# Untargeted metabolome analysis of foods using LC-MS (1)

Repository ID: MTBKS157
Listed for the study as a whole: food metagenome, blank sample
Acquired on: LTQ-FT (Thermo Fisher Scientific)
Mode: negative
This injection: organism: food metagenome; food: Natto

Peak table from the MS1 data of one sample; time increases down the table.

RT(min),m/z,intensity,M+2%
39.16,575.284,7.6e4,-
39.16,880.480,5.8e4,-
39.19,698.373,1.9e5,-
39.19,1056.452,1.4e5,20
39.19,946.421,7.7e4,-
39.19,645.420,6.9e4,-
39.19,983.544,5.8e4,-
39.19,552.466,5.6e4,-
39.21,602.269,5.7e4,-
39.24,540.304,2.1e5,-
39.24,611.341,1.1e5,-
39.24,455.251,1.1e5,-
39.24,690.583,9.3e4,-
39.24,1211.630,8.6e4,-
39.24,613.852,8.3e4,-
39.24,765.325,7.3e4,-
39.24,789.234,6.6e4,-
39.24,685.378,6.0e4,-
39.24,773.406,5.6e4,-
39.27,387.166,2.2e5,-
39.27,1361.711,1.2e5,27
39.27,358.199,8.4e4,-
39.29,702.382,1.4e5,-
39.29,985.514,7.9e4,-
39.29,732.393,6.6e4,-
39.29,556.336,6.5e4,-
39.32,589.300,1.9e5,-
39.32,661.248,1.0e5,-
39.32,690.568,9.7e4,-
39.32,613.840,9.1e4,-
39.32,789.219,6.7e4,-
39.34,543.210,1.9e5,-
39.34,668.399,1.3e5,-
39.34,644.326,9.1e4,-
39.34,586.346,6.8e4,-
39.34,1155.413,6.4e4,-
39.37,467.194,2.4e5,-
39.37,614.414,7.2e4,-
39.39,363.028,1.3e5,-
39.39,643.341,6.9e4,-
39.42,1002.456,2.7e5,15
39.42,592.372,1.2e5,-
39.45,571.205,1.6e5,-
39.45,490.267,1.2e5,-
39.45,690.548,1.0e5,-
39.45,613.825,9.0e4,-
39.45,599.403,6.2e4,-
39.45,812.420,5.8e4,-
39.48,399.262,2.3e5,-
39.48,644.424,2.2e5,-
39.48,744.488,1.9e5,-
39.48,1081.472,1.9e5,27
39.48,299.198,1.6e5,-
39.48,909.533,1.2e5,-
39.48,1206.502,1.1e5,-
39.48,457.267,1.1e5,-
39.48,577.362,1.1e5,-
39.48,392.183,1.1e5,-
39.48,723.394,9.2e4,-
39.48,956.450,6.2e4,-
39.51,555.319,1.1e5,-
39.51,725.301,1.0e5,-
39.51,690.579,8.2e4,-
39.51,449.187,7.1e4,-
39.51,708.255,6.3e4,-
39.54,300.193,2.6e5,-
39.54,371.230,1.5e5,-
39.54,922.384,1.4e5,-
39.54,716.457,1.3e5,-
39.54,978.496,8.7e4,-
39.54,1128.552,5.7e4,-
39.56,1212.614,1.9e5,23
39.56,855.321,8.5e4,-
39.56,328.140,6.6e4,-
39.56,715.389,5.8e4,-
39.59,679.350,2.8e5,-
39.59,593.258,7.6e4,-
39.59,1035.468,7.5e4,-
39.59,718.415,6.6e4,-
39.62,608.779,1.7e5,-
39.62,554.320,9.5e4,-
39.62,690.567,8.8e4,-
39.62,771.430,8.3e4,-
39.62,612.287,7.9e4,-
39.62,750.369,7.0e4,-
39.62,510.294,6.5e4,-
39.62,761.363,5.7e4,-
39.65,370.162,1.5e5,-
39.65,1240.588,1.3e5,-
39.65,613.835,7.7e4,-
39.65,912.289,5.9e4,-
39.67,886.432,2.8e5,11
39.67,334.123,2.4e5,-
39.67,657.346,2.4e5,-
39.67,1025.387,1.7e5,-
39.67,613.816,1.0e5,-
39.67,675.430,7.9e4,-
39.67,552.435,6.5e4,-
39.67,669.254,5.8e4,-
39.70,477.272,7.0e4,-
39.70,658.342,6.6e4,-
39.70,761.335,6.3e4,-
39.73,658.295,6.5e4,-
39.75,426.204,2.3e5,-
39.75,577.209,1.0e5,-
39.75,365.182,8.2e4,-
39.75,665.334,7.0e4,-
39.78,378.167,2.3e5,-
39.78,782.443,1.7e5,-
39.78,330.204,1.7e5,-
39.78,773.406,1.4e5,-
39.78,1155.667,1.4e5,23
39.78,790.331,5.7e4,-
39.78,885.347,5.6e4,-
39.81,781.317,1.8e5,-
39.81,431.230,1.3e5,-
39.84,1125.525,2.7e5,-
39.84,578.284,6.2e4,-
39.86,1061.508,2.2e5,17
39.86,745.327,6.3e4,-
39.89,373.188,1.5e5,-
39.89,883.313,8.7e4,-
39.89,507.246,6.8e4,-
39.89,1186.479,6.3e4,-
39.89,618.326,5.7e4,-
39.92,372.214,2.8e5,-
39.95,577.157,2.6e5,-
39.95,449.241,8.8e4,-
39.95,679.331,8.7e4,-
39.95,1082.587,7.2e4,-
39.95,1088.428,6.5e4,-
39.97,951.354,9.0e4,-
39.97,547.289,6.8e4,-
39.97,720.358,6.2e4,-
39.97,675.384,5.8e4,-
40.00,373.188,2.2e5,-
40.00,613.824,9.4e4,-
40.00,517.720,7.1e4,-
40.00,789.195,7.1e4,-
40.00,552.444,7.0e4,-
40.00,1333.568,6.7e4,-
40.00,867.464,6.7e4,-
40.00,747.385,6.5e4,-
40.00,906.407,5.8e4,-
40.03,486.257,3.1e5,-
40.03,742.436,2.0e5,-
40.05,993.601,2.9e5,17
40.05,702.347,1.7e5,-
40.05,965.451,1.3e5,-
40.05,577.264,1.2e5,-
40.05,1092.459,9.3e4,-
40.05,723.302,6.2e4,-
40.08,527.215,1.9e5,-
40.08,789.208,7.2e4,-
40.08,528.305,5.9e4,-
40.08,809.343,5.7e4,-
40.10,716.363,2.6e5,9
40.10,609.271,2.0e5,-
40.10,689.319,1.8e5,-
40.10,690.533,9.5e4,-
40.10,643.367,8.6e4,-
40.10,1036.451,8.4e4,-
40.13,391.199,1.4e5,-
40.13,1223.765,8.4e4,-
40.13,841.413,8.3e4,-
40.13,567.352,6.4e4,-
40.13,406.235,6.4e4,-
40.15,1087.424,1.4e5,-
40.15,905.403,1.3e5,-
40.15,762.332,6.0e4,-
40.18,524.310,2.0e5,-
40.18,546.258,1.6e5,-
40.18,959.453,1.1e5,-
40.18,613.832,9.0e4,-
40.18,754.270,6.7e4,-
40.18,548.273,5.6e4,-
40.20,599.341,9.6e4,-
40.23,391.199,2.2e5,-
40.23,784.375,1.3e5,-
40.23,879.402,9.2e4,-
40.23,613.843,8.6e4,-
40.23,689.446,6.4e4,-
40.23,956.385,6.1e4,-
40.26,942.444,2.0e5,13
40.26,344.219,1.2e5,-
40.26,659.436,8.3e4,-
40.26,644.327,8.1e4,-
40.28,660.337,1.7e5,-
40.28,694.306,1.2e5,-
40.28,613.852,8.0e4,-
40.28,789.234,6.5e4,-
40.28,728.420,6.2e4,-
40.31,1215.641,2.5e5,23
40.31,431.099,2.3e5,-
40.31,677.280,1.8e5,-
40.31,690.549,1.0e5,-
40.31,676.404,9.1e4,-
40.31,789.194,6.6e4,-
40.31,790.341,6.4e4,-
40.34,659.305,9.1e4,-
